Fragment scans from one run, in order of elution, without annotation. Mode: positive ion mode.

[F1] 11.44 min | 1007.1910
200.9464 578,
360.0804 999,
386.7496 438,
393.2818 543,
411.3431 788,
511.7301 561,
691.1088 613,
705.5321 456,
732.8528 666,
987.9952 613

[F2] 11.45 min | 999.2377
223.0647 197,
267.0007 734,
268.0014 250,
281.0540 391,
282.0464 190,
341.0171 679,
341.0292 225,
342.0193 211,
355.0712 999,
356.0697 250

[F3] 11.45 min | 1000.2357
267.0015 400,
267.9985 232,
268.9980 265,
281.0587 447,
282.0528 265,
341.0173 999,
342.0159 676,
343.0272 379,
355.0780 807,
356.0677 420

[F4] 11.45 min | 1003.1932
268.0092 865,
268.9961 599,
281.0462 631,
341.0169 759,
355.0836 639,
357.0761 905,
621.4022 999,
669.1625 652,
802.1802 613,
903.5228 732

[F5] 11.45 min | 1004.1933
222.0921 999,
268.9807 908,
327.3326 840,
329.6592 750,
473.3293 795,
646.5524 954,
662.4567 886,
813.8427 818,
1002.2906 750,
1002.3997 908

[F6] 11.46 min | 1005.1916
240.0660 458,
311.2997 403,
353.6668 597,
357.0756 999,
539.3918 528,
675.4114 430,
710.5853 514,
754.9655 708,
776.1373 652,
972.7058 861

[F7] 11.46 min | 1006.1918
221.1090 639,
367.1058 721,
505.3500 999,
551.7310 557,
619.1969 541,
662.3976 524,
675.4786 524,
751.5139 737,
783.1946 541,
1006.1858 846

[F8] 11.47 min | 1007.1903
294.1422 741,
355.0699 838,
360.8491 935,
467.4156 773,
484.2838 967,
568.7386 773,
610.4163 870,
621.5469 709,
643.4756 999,
654.4944 741

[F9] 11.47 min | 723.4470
230.2498 378,
311.2686 423,
368.3684 269,
469.2846 794,
495.2753 999,
495.2997 483,
495.3179 899,
685.4264 256,
685.4504 429,
691.5641 371

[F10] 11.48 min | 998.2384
207.0327 197,
266.9983 438,
267.9984 126,
281.0511 590,
341.0210 682,
341.0335 215,
342.0195 163,
355.0709 999,
356.0653 372,
357.0658 172

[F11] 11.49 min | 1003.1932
221.0756 742,
241.1297 621,
281.0442 975,
281.0591 653,
283.0491 609,
330.7578 848,
355.0710 999,
357.0717 651,
479.2198 681,
781.5591 742

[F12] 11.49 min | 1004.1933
268.9868 822,
343.0035 612,
343.0292 951,
344.0146 660,
358.0714 929,
376.1049 645,
669.7236 999,
689.5379 660,
745.5064 789,
834.1209 676

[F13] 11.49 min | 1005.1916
282.1864 551,
283.0534 999,
285.0535 465,
350.1833 568,
415.2758 585,
723.9006 706,
873.3445 775,
919.7009 500,
1003.2188 689,
1003.2639 620

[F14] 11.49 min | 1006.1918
193.1906 457,
195.0916 491,
237.1162 440,
452.3326 491,
489.6590 474,
495.4352 592,
529.4592 474,
702.5898 609,
886.3605 559,
1004.2569 999

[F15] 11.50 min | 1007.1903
177.0946 581,
287.9055 650,
421.2208 790,
516.4033 557,
538.3437 999,
591.3551 906,
640.0507 813,
651.4264 953,
843.0189 557,
1005.2603 929

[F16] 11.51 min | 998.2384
207.0317 119,
266.9990 259,
267.0103 131,
281.0536 601,
282.0455 98,
341.0198 999,
342.0217 303,
355.0699 949,
356.0646 91,
357.0670 107

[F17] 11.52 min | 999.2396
266.9919 217,
267.0014 434,
281.0500 574,
281.0610 235,
282.0516 160,
341.0186 752,
341.0322 235,
342.0219 213,
355.0714 999,
356.0685 214

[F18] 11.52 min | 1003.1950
266.9997 377,
268.9975 391,
281.0432 500,
343.0316 999,
347.2575 420,
352.9337 304,
355.0632 771,
355.0753 268,
463.4398 376,
973.9837 333

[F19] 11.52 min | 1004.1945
270.2106 431,
281.0475 432,
341.0285 394,
343.0218 495,
356.0612 348,
490.3005 641,
533.3408 999,
589.4773 504,
639.1467 467,
820.1245 367

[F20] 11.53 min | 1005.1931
276.0563 622,
423.2465 810,
447.2915 585,
497.3134 585,
527.1336 999,
663.1782 603,
717.0031 660,
732.0411 679,
747.5412 660,
790.7612 924

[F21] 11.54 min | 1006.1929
192.0928 678,
205.0836 589,
270.0073 660,
284.0498 517,
359.0647 517,
366.0631 767,
495.3709 999,
553.5121 553,
570.6057 500,
702.5937 517

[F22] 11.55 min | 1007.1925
293.1816 390,
325.1081 406,
372.2479 437,
406.2584 406,
453.8101 374,
577.3947 452,
626.1846 437,
650.8054 452,
711.5458 999,
1005.2526 406

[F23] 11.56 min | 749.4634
253.0889 284,
256.0417 284,
433.3250 300,
469.2768 466,
495.2928 999,
495.3121 717,
521.3080 347,
523.3987 316,
747.8398 419,
749.4689 537

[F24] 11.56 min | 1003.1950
267.0002 584,
341.0207 663,
342.0208 999,
343.0291 550,
344.0155 663,
355.0721 561,
357.0714 864,
605.2528 685,
716.5472 584,
725.3564 483

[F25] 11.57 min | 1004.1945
309.9582 584,
342.0154 860,
358.0794 768,
396.2691 676,
543.3111 999,
568.0132 584,
738.1926 507,
774.6306 538,
811.7689 523,
959.4760 507

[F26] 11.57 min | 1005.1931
265.1459 999,
272.9956 686,
292.0416 755,
293.1378 721,
317.2026 670,
359.7627 498,
393.2422 498,
581.3234 686,
955.0287 790,
1003.2222 858

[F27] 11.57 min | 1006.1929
258.8628 329,
383.3307 370,
409.9718 534,
430.2780 410,
604.3886 506,
629.0703 397,
691.3663 424,
858.4135 356,
1004.2985 342,
1004.3619 999

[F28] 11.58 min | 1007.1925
225.2267 587,
311.2946 412,
337.1765 634,
337.2791 999,
357.0640 412,
508.3825 428,
527.3199 397,
873.6964 539,
875.6367 460,
1005.2328 872

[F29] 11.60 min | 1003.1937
226.9647 948,
264.0064 779,
268.0055 611,
283.0538 627,
342.0166 999,
343.0220 728,
355.0897 576,
356.0676 914,
705.5643 677,
830.8526 745

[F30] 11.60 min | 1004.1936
221.0875 906,
357.0499 999,
377.2602 518,
468.0182 722,
586.4999 796,
695.7359 832,
748.5453 537,
825.6456 500,
968.5968 629,
1002.3530 666

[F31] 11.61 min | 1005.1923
171.0624 999,
265.0142 476,
362.6565 460,
375.2697 571,
542.8935 412,
560.4295 999,
645.1279 396,
645.5071 396,
830.5693 380,
1003.2823 428

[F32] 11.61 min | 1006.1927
270.0608 886,
283.2658 585,
309.1378 829,
335.1505 565,
411.0747 999,
656.9556 999,
722.3969 660,
947.9616 622,
1004.2720 867,
1004.3063 641

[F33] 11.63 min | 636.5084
283.2592 753,
443.1492 579,
477.3346 999,
536.5150 536,
558.4937 449,
597.5190 521

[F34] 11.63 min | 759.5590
179.8344 650,
466.7088 493,
475.3466 698,
545.4221 614,
579.5122 614,
579.5492 710,
601.5181 999,
655.5341 650,
672.3981 518,
677.5060 734

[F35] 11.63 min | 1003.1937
268.0028 407,
268.9932 999,
270.9987 715,
286.2556 506,
643.4205 407,
683.9241 395,
702.6160 432,
702.9910 395,
933.2695 617,
1003.1924 659

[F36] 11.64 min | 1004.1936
177.0780 578,
267.9963 733,
358.0679 999,
403.0005 733,
471.3443 562,
658.9603 609,
721.4308 546,
727.2690 530,
747.5526 593,
980.3807 562

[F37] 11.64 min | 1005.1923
217.1176 590,
428.3547 749,
572.4643 817,
575.3999 568,
593.4217 749,
707.8217 999,
731.5225 590,
821.2509 500,
862.7534 590,
1003.4069 568

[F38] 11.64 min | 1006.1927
213.1634 465,
323.1559 465,
490.3938 465,
664.5215 999,
669.2191 488,
722.4989 511,
732.6238 511,
811.5848 651,
946.6857 558,
970.5955 581

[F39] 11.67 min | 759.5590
181.0739 703,
181.0857 734,
433.2817 718,
475.3266 937,
475.3481 897,
475.3629 930,
476.3603 718,
579.5385 796,
601.4995 952,
691.5751 999

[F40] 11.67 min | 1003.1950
269.0107 647,
341.0218 475,
342.0188 999,
343.0179 589,
345.9658 393,
358.0710 589,
561.2342 442,
605.1908 606,
847.6161 459,
957.7708 459

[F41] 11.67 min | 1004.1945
207.0355 999,
268.9825 774,
279.2385 799,
382.2330 899,
445.8224 624,
489.3662 599,
611.3792 599,
611.4824 624,
664.3380 599,
983.7752 724

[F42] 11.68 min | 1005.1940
206.7900 636,
302.2272 976,
357.0733 704,
358.0747 613,
419.2858 749,
449.3044 817,
579.8022 749,
585.9167 568,
947.7770 931,
1005.1903 999

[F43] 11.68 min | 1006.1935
302.7161 641,
312.1434 980,
312.2982 735,
358.9372 396,
365.2771 999,
383.3051 415,
507.0818 433,
735.2957 471,
973.6415 396,
1004.3292 848

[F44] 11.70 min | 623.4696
225.1128 869,
256.1841 597,
325.2128 415,
365.2739 376,
471.3507 506,
488.3853 363,
584.5119 999,
585.5322 428,
586.4960 389,
586.5535 506

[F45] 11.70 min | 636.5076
283.2642 767,
294.3260 741,
438.4479 721,
470.0417 533,
513.2155 522,
533.6592 365,
593.6165 365,
620.6286 543,
630.4144 376,
636.5115 999

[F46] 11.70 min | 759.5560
181.0807 784,
418.2579 430,
424.2449 323,
453.3702 399,
475.3461 999,
476.3587 645,
503.3996 681,
579.5355 392,
601.5226 523,
602.5248 292

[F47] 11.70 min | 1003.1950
222.0828 999,
272.9928 795,
285.0538 897,
359.0748 775,
433.3172 673,
472.3309 571,
610.0724 591,
642.9666 673,
742.8243 836,
777.5121 571

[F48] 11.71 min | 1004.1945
269.0212 673,
271.2348 775,
344.0169 571,
355.0737 999,
385.1729 591,
434.2782 571,
469.2863 714,
620.4631 775,
937.4435 775,
992.0294 673

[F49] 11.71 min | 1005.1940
269.0898 763,
311.2924 783,
345.0173 568,
507.9970 685,
511.3194 607,
647.5095 822,
661.4979 979,
695.4834 999,
703.4861 666,
717.6346 548

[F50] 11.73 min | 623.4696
193.0475 999,
194.1384 658,
236.9594 902,
297.1377 609,
355.1404 634,
355.2312 585,
382.9382 585,
415.1931 780,
551.1591 634,
555.4347 658

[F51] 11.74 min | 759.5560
181.0839 758,
209.1210 334,
393.3009 523,
421.3216 325,
453.3661 836,
475.3402 999,
475.3775 374,
579.5562 984,
600.1217 352,
601.4855 404

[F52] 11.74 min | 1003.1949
269.0411 515,
291.9731 608,
344.0140 733,
452.0546 702,
487.3532 608,
553.4423 531,
556.7682 874,
621.4269 608,
778.5051 999,
856.1871 687

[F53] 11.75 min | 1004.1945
209.1196 999,
265.1860 731,
348.1889 487,
369.2366 536,
386.8774 536,
421.2509 512,
445.3665 609,
491.3385 512,
515.3491 512,
750.5731 585

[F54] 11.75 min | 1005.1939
172.9162 500,
273.8279 629,
369.1160 536,
439.3172 629,
454.2697 610,
639.5302 444,
731.5905 481,
733.5721 536,
779.2618 999,
825.6021 610

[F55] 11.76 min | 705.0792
171.1391 555,
227.2063 688,
309.2924 799,
391.2060 599,
406.3117 577,
425.3158 666,
461.3127 599,
568.4037 888,
574.4913 999,
670.6323 932

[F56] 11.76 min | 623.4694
371.3473 403,
422.3073 634,
453.3391 519,
469.3059 500,
474.7911 999,
493.3631 500,
533.2264 557,
584.5000 442,
614.7246 595,
623.4714 632

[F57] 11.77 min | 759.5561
181.0851 999,
246.1283 600,
433.3324 296,
475.3405 835,
476.3572 379,
503.3510 296,
503.3754 668,
531.4216 357,
545.4140 357,
580.5472 258

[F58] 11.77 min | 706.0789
276.1269 444,
339.1809 685,
351.2582 416,
359.1772 416,
503.3644 444,
536.3543 430,
546.9637 527,
553.5114 999,
589.5179 416,
704.5654 625

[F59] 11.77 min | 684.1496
207.0349 191,
221.0835 219,
222.0865 80,
267.0067 121,
281.0547 126,
341.0182 999,
342.0190 303,
343.0207 82,
355.0694 303,
429.0865 204

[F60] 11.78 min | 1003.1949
356.0682 296,
388.7266 604,
421.9068 308,
442.6584 345,
454.2871 407,
689.6046 999,
691.5236 345,
780.6472 604,
790.6048 296,
814.6206 284

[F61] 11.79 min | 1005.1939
153.0485 442,
268.0070 865,
269.0005 480,
281.1294 480,
307.2043 634,
322.7284 596,
392.2469 999,
433.3005 557,
574.2047 692,
903.3747 480

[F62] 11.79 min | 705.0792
353.2639 516,
357.2144 999,
360.1743 435,
401.2207 709,
448.3032 516,
448.7062 709,
466.1684 693,
509.3942 484,
658.4000 468,
684.1848 548

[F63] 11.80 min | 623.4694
322.1783 864,
339.2387 945,
344.2446 945,
427.4008 999,
446.4995 945,
465.3677 621,
477.3546 702,
479.9216 648,
489.4077 648,
558.2353 783

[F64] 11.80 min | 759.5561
153.0526 277,
181.0828 566,
453.3480 314,
461.3377 264,
475.3408 999,
476.3399 427,
503.3692 725,
560.4477 327,
580.5515 270,
601.5268 321

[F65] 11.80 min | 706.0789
151.0761 410,
321.1998 999,
360.1917 607,
416.6693 464,
439.3248 428,
449.2978 500,
505.4443 660,
539.8837 500,
645.5399 428,
669.6207 446

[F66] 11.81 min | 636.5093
255.0679 435,
283.2746 576,
309.2859 435,
423.3208 474,
503.8642 564,
556.1070 641,
593.3905 487,
620.6364 999

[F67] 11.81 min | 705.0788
477.3037 999,
479.3485 530,
535.3813 802,
536.7967 500,
545.4695 757,
596.5572 454,
668.4488 469,
668.6044 424,
669.4565 424,
672.5287 409

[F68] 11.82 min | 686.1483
207.0329 300,
221.0866 353,
222.0852 275,
267.0035 281,
341.0164 783,
341.0306 421,
342.0195 949,
343.0167 999,
356.0744 378,
431.0924 278

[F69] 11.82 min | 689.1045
224.0882 352,
266.9978 316,
342.0155 579,
343.0260 323,
345.0150 791,
413.2950 323,
431.0764 389,
433.2935 481,
470.2911 345,
559.4731 999

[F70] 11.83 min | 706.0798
243.1288 508,
310.3173 457,
320.2237 576,
343.0933 440,
409.1998 474,
448.3163 626,
463.3115 999,
468.4034 457,
476.3824 457,
704.5527 711

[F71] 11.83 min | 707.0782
305.3150 878,
329.1101 787,
349.2785 727,
351.1450 968,
375.9442 817,
428.2944 727,
451.2668 848,
487.3147 787,
589.4729 999,
705.4305 727

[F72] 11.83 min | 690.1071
269.2469 509,
331.9754 658,
365.2388 613,
397.2972 628,
405.1913 554,
434.0680 538,
434.2805 733,
481.4546 568,
537.4890 999,
573.4634 523

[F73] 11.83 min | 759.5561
475.3121 336,
475.3495 926,
476.3376 462,
481.3917 499,
491.3784 462,
503.3667 999,
579.5422 901,
580.5314 372,
602.5291 666,
759.5510 654

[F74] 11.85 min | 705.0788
195.1053 882,
310.7999 686,
433.3050 745,
489.7646 999,
492.3697 803,
552.4961 745,
606.1842 627,
616.7087 940,
668.4689 882,
703.5557 666

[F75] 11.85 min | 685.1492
207.0334 150,
221.0858 372,
267.0003 91,
281.0521 130,
341.0186 999,
342.0190 306,
343.0163 89,
355.0694 245,
429.0859 116,
429.1050 78

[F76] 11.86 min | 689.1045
207.0364 378,
281.2616 424,
283.0421 378,
341.0186 621,
342.0221 532,
345.0144 598,
346.0196 522,
426.3396 310,
432.0893 999,
602.4913 325

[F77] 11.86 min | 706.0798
264.2000 480,
282.2734 596,
295.1945 461,
324.1839 461,
409.2831 557,
467.6711 500,
513.3110 999,
619.2667 672,
675.4438 500,
699.9509 730

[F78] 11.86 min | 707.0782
311.2904 904,
355.1404 833,
365.2704 857,
407.3408 928,
429.2618 619,
448.3535 738,
496.3432 785,
602.4924 999,
657.3524 880,
678.4532 571

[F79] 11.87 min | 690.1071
209.0335 573,
344.0094 889,
345.0124 617,
349.1678 573,
415.0796 543,
461.3347 646,
537.4888 940,
559.4747 999,
677.1511 999,
681.1571 720

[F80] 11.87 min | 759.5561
181.0894 561,
293.2102 689,
475.3426 780,
476.3407 999,
503.3459 420,
503.3662 542,
516.3431 403,
579.5391 479,
601.5046 428,
608.5565 512

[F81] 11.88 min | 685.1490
207.0323 171,
221.0839 247,
266.9998 231,
341.0174 999,
341.0359 146,
342.0121 187,
342.0275 140,
343.0189 188,
355.0738 216,
429.0882 160

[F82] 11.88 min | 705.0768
268.2576 615,
349.1460 999,
380.2762 691,
410.2879 557,
448.2859 809,
448.3338 922,
528.5483 615,
568.5388 691,
668.4236 634,
669.4880 634

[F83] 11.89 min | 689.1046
153.0566 391,
207.0316 466,
208.0358 560,
342.0274 362,
343.0185 866,
344.0243 999,
344.9962 324,
359.0812 378,
405.3461 371,
537.4687 351

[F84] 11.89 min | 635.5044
635.5598 999

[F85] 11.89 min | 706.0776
209.9515 787,
265.2523 787,
275.1237 696,
349.9300 757,
463.3046 726,
544.3677 999,
553.5115 908,
589.1604 908,
670.6249 717,
685.4688 908

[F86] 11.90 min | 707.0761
181.0488 836,
233.2279 999,
236.1416 690,
254.9667 472,
415.2300 436,
446.3451 472,
491.3623 490,
509.5130 490,
576.4510 400,
635.3942 545

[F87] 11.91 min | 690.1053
219.2111 612,
227.0745 532,
269.2533 983,
309.2826 516,
341.0285 999,
342.0223 725,
447.3049 806,
461.3267 677,
559.4261 629,
645.8571 580

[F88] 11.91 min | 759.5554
283.2675 558,
378.2726 522,
475.3330 721,
475.3504 775,
476.3488 504,
489.3423 919,
503.3452 622,
503.3639 999,
601.5002 514,
759.5456 496

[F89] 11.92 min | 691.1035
222.8447 761,
283.2684 555,
309.2846 745,
321.2122 602,
418.0247 587,
422.3528 523,
425.3286 697,
515.2879 808,
538.4808 571,
656.6200 999

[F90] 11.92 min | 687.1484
221.0849 212,
222.0898 158,
341.0142 380,
342.0155 320,
343.0140 999,
344.0213 407,
356.0773 237,
357.0685 205,
431.0900 253,
432.0820 145

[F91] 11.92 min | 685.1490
207.0328 228,
221.0823 310,
267.0021 184,
281.0522 118,
341.0171 999,
342.0090 108,
342.0225 306,
343.0143 149,
355.0716 316,
429.0913 237

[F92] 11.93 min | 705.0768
310.3174 717,
336.2249 521,
405.2759 565,
419.3095 847,
518.4776 565,
559.4952 999,
624.8522 565,
629.7794 543,
644.5804 630,
691.6818 608

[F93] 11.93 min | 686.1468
207.0334 435,
221.0832 413,
222.0862 219,
281.0532 198,
341.0056 221,
341.0219 849,
342.0150 999,
342.0355 218,
343.0180 571,
356.0688 297

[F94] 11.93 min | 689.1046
271.0019 291,
343.0051 590,
343.0212 999,
345.0065 406,
345.0244 291,
347.0128 362,
359.0727 397,
367.7466 336,
429.1115 309,
589.5163 450

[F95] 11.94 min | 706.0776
254.1065 519,
293.1717 479,
306.2116 659,
315.1586 599,
411.2777 539,
433.3699 519,
447.3352 599,
464.3036 519,
547.4630 519,
669.4669 999

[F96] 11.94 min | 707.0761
244.2964 723,
269.2528 965,
311.2878 999,
356.2199 827,
439.3348 723,
449.2896 861,
464.3914 827,
617.3199 792,
646.4777 965,
698.9932 999

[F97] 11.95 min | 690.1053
224.0784 465,
242.2184 411,
355.3418 506,
357.0714 548,
492.8493 780,
519.4077 493,
537.5051 999,
559.4711 575,
647.6229 465,
673.4650 438

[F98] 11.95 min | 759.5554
181.0808 203,
239.2384 191,
454.3703 254,
475.3367 999,
503.3462 330,
503.3756 288,
504.3835 326,
509.4477 195,
579.5588 169,
601.5182 412

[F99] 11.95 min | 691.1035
263.3168 999,
270.2429 475,
311.3079 390,
379.2829 439,
434.2756 365,
446.2117 341,
538.4944 512,
655.6440 487,
657.6117 439,
689.5489 775

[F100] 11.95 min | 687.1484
207.0366 129,
209.0312 197,
221.0870 537,
223.0872 150,
341.0190 548,
342.0211 459,
343.0156 999,
344.0148 224,
355.0695 156,
356.0706 169

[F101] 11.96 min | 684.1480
207.0320 170,
221.0838 265,
267.0020 109,
281.0506 155,
341.0193 999,
342.0196 313,
343.0128 115,
355.0691 213,
356.0712 100,
429.0911 182

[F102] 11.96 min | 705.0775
169.0498 591,
309.2923 568,
380.3818 613,
417.7990 999,
551.5370 568,
633.4924 658,
668.6315 681,
669.5988 954,
673.3990 568,
673.4716 658

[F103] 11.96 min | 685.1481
207.0305 177,
221.0834 271,
266.9990 134,
281.0521 129,
341.0172 999,
342.0191 365,
343.0182 224,
355.0685 216,
356.0730 99,
429.0887 125

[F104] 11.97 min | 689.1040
207.0342 671,
221.0809 624,
223.0894 671,
309.2747 749,
344.0229 749,
345.0143 609,
357.0739 640,
358.0688 827,
449.3658 999,
561.1696 718

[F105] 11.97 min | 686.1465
221.0853 428,
222.0879 184,
341.0179 999,
341.9998 157,
342.0192 843,
343.0172 590,
355.0701 182,
429.0923 314,
430.0903 289,
431.0886 226

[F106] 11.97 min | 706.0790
321.2400 611,
435.4441 999,
452.2092 693,
492.3106 571,
533.4747 571,
560.5917 958,
599.4795 591,
618.1932 775,
666.9390 958,
669.4850 775

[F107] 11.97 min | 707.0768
357.2792 280,
452.4079 329,
456.2922 280,
509.3887 645,
552.3074 438,
614.4162 426,
632.5263 329,
669.4832 305,
696.6186 402,
705.5110 999

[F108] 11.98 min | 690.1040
153.0528 999,
298.2819 436,
343.0151 926,
343.0271 413,
345.0148 436,
387.3472 446,
426.2064 351,
558.3060 638,
635.5424 404,
649.3361 383

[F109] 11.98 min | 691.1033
155.1000 481,
244.7618 759,
279.2000 500,
298.2876 759,
311.3085 999,
393.9230 573,
417.3195 703,
449.2904 647,
454.3500 592,
680.4850 555

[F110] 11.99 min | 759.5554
181.0790 420,
475.3350 449,
475.3497 929,
476.3409 788,
503.3665 999,
503.3855 557,
504.3753 675,
579.5340 465,
579.5579 360,
659.9941 367

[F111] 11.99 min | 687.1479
207.0309 370,
221.0840 458,
281.0518 314,
341.0172 767,
342.0142 442,
343.0168 999,
344.0256 350,
355.0727 301,
430.0838 285,
431.0878 351

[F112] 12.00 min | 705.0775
219.1082 856,
241.1077 775,
306.2632 673,
407.3188 530,
414.3043 551,
440.4954 673,
551.5246 693,
607.1580 959,
668.5883 551,
668.6304 999

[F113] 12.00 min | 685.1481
207.0333 246,
208.0300 70,
221.0834 281,
266.9952 100,
281.0486 123,
341.0198 999,
342.0188 316,
343.0148 168,
355.0710 199,
429.0899 197

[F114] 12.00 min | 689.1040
223.0830 925,
283.0576 808,
283.2625 573,
342.0348 573,
343.0169 749,
355.0810 676,
403.9841 999,
406.1040 602,
433.2909 611,
433.3071 623

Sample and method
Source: Zostera marina
Extract: leaf surface, C18 solid-phase adsorption, methanol elution
Method: UPLC-QTOF DDA MS/MS, 1 uL injection
Material: leaf
Project: Zostera 171106 CDWpeak 150-1200mz
